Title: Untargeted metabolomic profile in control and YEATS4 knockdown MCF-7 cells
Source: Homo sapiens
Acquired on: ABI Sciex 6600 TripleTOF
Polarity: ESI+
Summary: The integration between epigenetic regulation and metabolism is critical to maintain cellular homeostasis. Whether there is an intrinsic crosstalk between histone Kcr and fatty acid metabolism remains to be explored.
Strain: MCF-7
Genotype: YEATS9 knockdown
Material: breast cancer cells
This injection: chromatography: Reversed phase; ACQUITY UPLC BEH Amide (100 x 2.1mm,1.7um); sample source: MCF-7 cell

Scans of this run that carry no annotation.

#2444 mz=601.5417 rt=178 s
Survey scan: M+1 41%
>70%: 81.069 538.555. 30-70%: 63.925 67.051 93.072 93.950 97.105 104.101 136.049 137.110.

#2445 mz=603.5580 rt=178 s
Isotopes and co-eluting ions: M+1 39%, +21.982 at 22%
>70%: 151.154 265.260 601.540. 30-70%: 55.055 71.088 81.073 107.089 109.102 135.120 142.954.

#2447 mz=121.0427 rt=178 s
>70%: 41.040. 30-70%: 43.047 46.997 54.035 58.958 61.008 78.986 81.049 91.035 93.052.

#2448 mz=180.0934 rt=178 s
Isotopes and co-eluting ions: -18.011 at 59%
>70%: 105.037. 30-70%: 77.038. 10-30%: 45.035 56.962 95.039. <10%: 53.038 54.044 60.045 61.029 70.072.

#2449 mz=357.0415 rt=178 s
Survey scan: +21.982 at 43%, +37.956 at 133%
>70%: 255.994 351.903. 30-70%: 60.040 105.037 121.988 159.100 190.007 195.789 208.019 243.285.

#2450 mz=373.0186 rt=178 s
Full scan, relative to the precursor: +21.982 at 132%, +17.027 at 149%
>70%: 136.064. 30-70%: 137.063. 10-30%: 40.963 67.053 100.982 102.042 117.888 128.075 136.851 205.991.

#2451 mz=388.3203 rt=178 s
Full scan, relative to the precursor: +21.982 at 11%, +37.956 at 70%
>70%: 85.029 129.057. 30-70%: 388.324. 10-30%: 57.073 60.080 72.085 95.091 101.062 104.057 111.053.

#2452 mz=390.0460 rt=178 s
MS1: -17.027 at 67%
>70%: 331.010. 30-70%: 136.066 205.984. 10-30%: 85.029 188.089 249.269 373.027. <10%: 93.068 112.052 124.016.

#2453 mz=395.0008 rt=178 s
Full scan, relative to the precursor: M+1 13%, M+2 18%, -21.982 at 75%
>70%: 394.999. 30-70%: 373.016 376.992. 10-30%: 70.067 71.069 99.009 110.112 136.061 241.305 339.051.

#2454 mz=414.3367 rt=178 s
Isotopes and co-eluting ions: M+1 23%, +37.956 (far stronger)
>70%: 414.338. 30-70%: 85.033 136.068. 10-30%: 60.088 69.071 96.025 97.030 111.120 137.135 144.111.

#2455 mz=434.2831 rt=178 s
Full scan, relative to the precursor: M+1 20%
>70%: 44.052 136.063 423.441. 30-70%: 59.057 63.051 85.025 86.103 145.176 164.027 190.131.

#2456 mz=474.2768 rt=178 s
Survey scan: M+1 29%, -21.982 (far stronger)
>70%: 431.230. 10-30%: 120.972 155.028 311.270 413.212 474.282. <10%: 95.088 146.000 151.056 164.013.

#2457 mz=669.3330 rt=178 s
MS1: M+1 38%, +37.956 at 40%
>70%: 502.297. 30-70%: 431.230. 10-30%: 441.257 459.283 592.215 608.266 626.297. <10%: 70.022 78.886 130.949.

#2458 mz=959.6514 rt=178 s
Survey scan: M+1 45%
>70%: 480.322. 10-30%: 959.648. <10%: 339.302 462.324 502.304 603.351.

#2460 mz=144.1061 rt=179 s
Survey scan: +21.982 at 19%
>70%: 70.068. 30-70%: 98.061 102.971. 10-30%: 45.037 55.056 57.016 58.980 64.090 69.036 75.949.

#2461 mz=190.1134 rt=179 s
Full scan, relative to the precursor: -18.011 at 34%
>70%: 72.081. 10-30%: 55.055. <10%: 45.035.

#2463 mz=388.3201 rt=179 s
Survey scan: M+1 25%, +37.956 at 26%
>70%: 85.031. 30-70%: 388.318. 10-30%: 60.083 89.064 101.062 129.059. <10%: 69.071 71.087 111.050 145.052.

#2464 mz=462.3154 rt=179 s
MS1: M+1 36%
>70%: 341.034. 30-70%: 44.052 46.068 147.072 294.066 388.318 419.250 429.102. 10-30%: 59.061 71.088.

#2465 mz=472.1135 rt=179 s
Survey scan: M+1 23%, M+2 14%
>70%: 151.054 187.090 228.053. 30-70%: 60.039 62.010 105.110 106.117 145.176 155.035 170.024.

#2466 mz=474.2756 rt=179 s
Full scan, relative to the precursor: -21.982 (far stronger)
>70%: 431.236. 10-30%: 311.273 413.237 474.282. <10%: 99.093 164.009 176.999 429.903.

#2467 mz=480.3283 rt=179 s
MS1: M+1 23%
>70%: 339.302. 30-70%: 44.051. 10-30%: 62.061. <10%: 308.307.

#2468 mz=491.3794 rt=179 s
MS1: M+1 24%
>70%: 339.305. 10-30%: 184.080 432.241. <10%: 62.061 104.110 265.255 308.312.

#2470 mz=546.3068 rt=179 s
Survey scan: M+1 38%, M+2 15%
>70%: 262.058 546.300. 10-30%: 81.007 104.110 182.095 506.277. <10%: 71.069 86.100 189.839 232.989.

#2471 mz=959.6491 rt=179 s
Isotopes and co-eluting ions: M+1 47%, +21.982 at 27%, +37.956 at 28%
>70%: 480.325. <10%: 104.114 262.063 450.289 546.290 660.942.

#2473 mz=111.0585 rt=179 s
>70%: 81.047 82.054. 10-30%: 54.035 83.064. <10%: 56.051.

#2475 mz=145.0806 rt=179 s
>70%: 118.066. 30-70%: 91.056. 10-30%: 62.930 97.079 145.079. <10%: 54.988 71.951 98.982 117.062 128.055.

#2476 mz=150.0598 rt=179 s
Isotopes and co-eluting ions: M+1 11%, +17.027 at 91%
>70%: 53.041 67.057 77.040 94.068 118.066. 30-70%: 41.039 45.035 65.038 66.043 70.068.

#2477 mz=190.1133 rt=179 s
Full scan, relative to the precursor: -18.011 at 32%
>70%: 72.082. 10-30%: 55.056. <10%: 45.034.

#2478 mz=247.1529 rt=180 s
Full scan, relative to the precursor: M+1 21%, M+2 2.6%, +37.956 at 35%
>70%: 146.064. 30-70%: 60.083 118.068 144.085 188.077. 10-30%: 136.069 170.068. <10%: 72.083 91.055 143.078.

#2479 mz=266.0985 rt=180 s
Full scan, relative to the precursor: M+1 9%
>70%: 136.066. <10%: 137.069 266.096.

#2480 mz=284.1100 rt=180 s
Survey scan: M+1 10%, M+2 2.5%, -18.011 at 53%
>70%: 136.066.

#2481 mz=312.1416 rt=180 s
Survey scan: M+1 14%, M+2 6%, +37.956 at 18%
>70%: 180.094. 30-70%: 136.066. <10%: 135.032 137.056.

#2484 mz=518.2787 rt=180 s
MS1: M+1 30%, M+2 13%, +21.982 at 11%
>70%: 457.216. 10-30%: 104.110 136.069 431.233 475.241. <10%: 146.986 268.110 381.310 429.181 459.271.

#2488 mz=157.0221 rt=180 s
>70%: 74.932 98.976. 30-70%: 71.953. 10-30%: 54.990 130.073. <10%: 43.016 56.966 62.091 69.011 75.899.

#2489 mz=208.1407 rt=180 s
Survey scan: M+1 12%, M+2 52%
>70%: 103.060. 30-70%: 60.082 79.057 107.051 131.049 193.158. 10-30%: 57.034 58.068 77.041 192.146.

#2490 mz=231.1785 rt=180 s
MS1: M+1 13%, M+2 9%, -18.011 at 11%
>70%: 86.100. 10-30%: 43.055 44.052 59.050 72.085 78.928 83.064 103.060 106.962 208.195.

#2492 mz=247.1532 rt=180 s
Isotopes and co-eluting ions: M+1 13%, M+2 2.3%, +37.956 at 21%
>70%: 146.063. 30-70%: 118.070 188.077. 10-30%: 60.083 144.087. <10%: 136.067 143.077 170.072.

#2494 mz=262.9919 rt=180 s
>70%: 98.978 104.995 115.023 232.093. 30-70%: 147.082 233.094. 10-30%: 57.027 68.067 71.050 120.055.

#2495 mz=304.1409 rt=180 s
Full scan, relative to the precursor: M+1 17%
>70%: 154.079 304.143. 30-70%: 72.083 113.063 150.059 155.082 167.090 241.104 286.127. 10-30%: 94.067.

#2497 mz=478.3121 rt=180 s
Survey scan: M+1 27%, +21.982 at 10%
>70%: 337.288. 30-70%: 44.050. 10-30%: 256.971 263.240 435.267. <10%: 62.065 93.073 98.986 109.104 155.009.

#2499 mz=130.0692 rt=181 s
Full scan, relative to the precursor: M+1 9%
>70%: 70.068 77.039. 30-70%: 103.061 128.054. 10-30%: 41.039 41.994 56.055 58.061 75.886 84.065.

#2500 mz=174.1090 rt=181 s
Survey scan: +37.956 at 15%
>70%: 130.069. 30-70%: 86.099. 10-30%: 157.080. <10%: 69.073 156.073.

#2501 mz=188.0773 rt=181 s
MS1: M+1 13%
>70%: 118.068. 30-70%: 130.068 143.080 146.062. 10-30%: 72.083 84.069 86.098 115.053 117.070 142.066.

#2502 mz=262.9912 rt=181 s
>70%: 104.993 232.090. 30-70%: 127.107 147.066 233.095. 10-30%: 58.069 62.047 81.067 116.052 125.021.

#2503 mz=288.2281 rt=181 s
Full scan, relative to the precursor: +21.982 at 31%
>70%: 85.030.

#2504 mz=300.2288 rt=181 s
>70%: 85.029. 30-70%: 136.064. 10-30%: 51.920 57.976 60.083 65.965 69.074 89.063 98.979 111.126.

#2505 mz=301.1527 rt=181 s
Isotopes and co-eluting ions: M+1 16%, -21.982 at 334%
>70%: 85.033. 30-70%: 84.056 89.058 97.059 98.979 109.107 123.063 125.030 144.077 163.153.

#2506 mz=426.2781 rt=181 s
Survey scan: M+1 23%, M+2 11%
>70%: 285.252. 30-70%: 44.050. 10-30%: 62.063 254.261. <10%: 57.037 71.080 85.100 136.069 155.014 173.033.

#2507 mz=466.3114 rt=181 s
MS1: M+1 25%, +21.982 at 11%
>70%: 44.050 184.076 325.284. 30-70%: 104.110 285.252 294.283 466.315. 10-30%: 86.096 216.077 448.328.

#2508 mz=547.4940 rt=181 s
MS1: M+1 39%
>70%: 547.498. 10-30%: 184.070 209.200 294.288 325.297. <10%: 57.066 62.060 67.055 83.087 95.082.

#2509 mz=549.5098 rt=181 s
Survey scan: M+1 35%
>70%: 549.513. 10-30%: 83.087 489.151 547.495. <10%: 67.055 71.086 81.071 95.088 109.105 123.117.

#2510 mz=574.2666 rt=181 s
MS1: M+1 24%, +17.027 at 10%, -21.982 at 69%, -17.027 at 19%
>70%: 513.199 549.503. 10-30%: 59.063 95.084 100.076 104.108 243.963 245.099 248.787 514.254.

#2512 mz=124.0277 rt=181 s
>70%: 42.034. 10-30%: 83.003. <10%: 78.036 79.041 80.054 81.060.

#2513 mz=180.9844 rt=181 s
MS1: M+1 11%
>70%: 98.978. <10%: 54.988 71.954.

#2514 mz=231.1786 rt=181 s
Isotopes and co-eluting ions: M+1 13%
>70%: 86.098 98.979. 10-30%: 72.084. <10%: 41.039 43.054 44.051 54.989 69.070 71.956 116.991.

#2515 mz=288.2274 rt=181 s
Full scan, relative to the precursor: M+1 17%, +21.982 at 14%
>70%: 85.029. <10%: 57.073 60.084 127.119 144.107 229.149.

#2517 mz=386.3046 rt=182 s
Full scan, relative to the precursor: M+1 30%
>70%: 85.029. 10-30%: 60.085 136.067 163.149 256.973. <10%: 84.084 95.088 98.978 109.110 145.054.

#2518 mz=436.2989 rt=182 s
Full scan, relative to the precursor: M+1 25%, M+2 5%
>70%: 44.051. 30-70%: 46.066 71.083 74.927 85.029 133.892 136.062 151.159 188.196 386.307.

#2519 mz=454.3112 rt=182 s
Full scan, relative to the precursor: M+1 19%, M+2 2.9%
>70%: 313.286. 30-70%: 44.050. 10-30%: 62.061. <10%: 155.016 282.288.

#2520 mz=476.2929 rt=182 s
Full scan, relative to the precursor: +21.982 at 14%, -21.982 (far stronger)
>70%: 313.286 433.245. 10-30%: 415.224. <10%: 282.290 393.246 476.291.
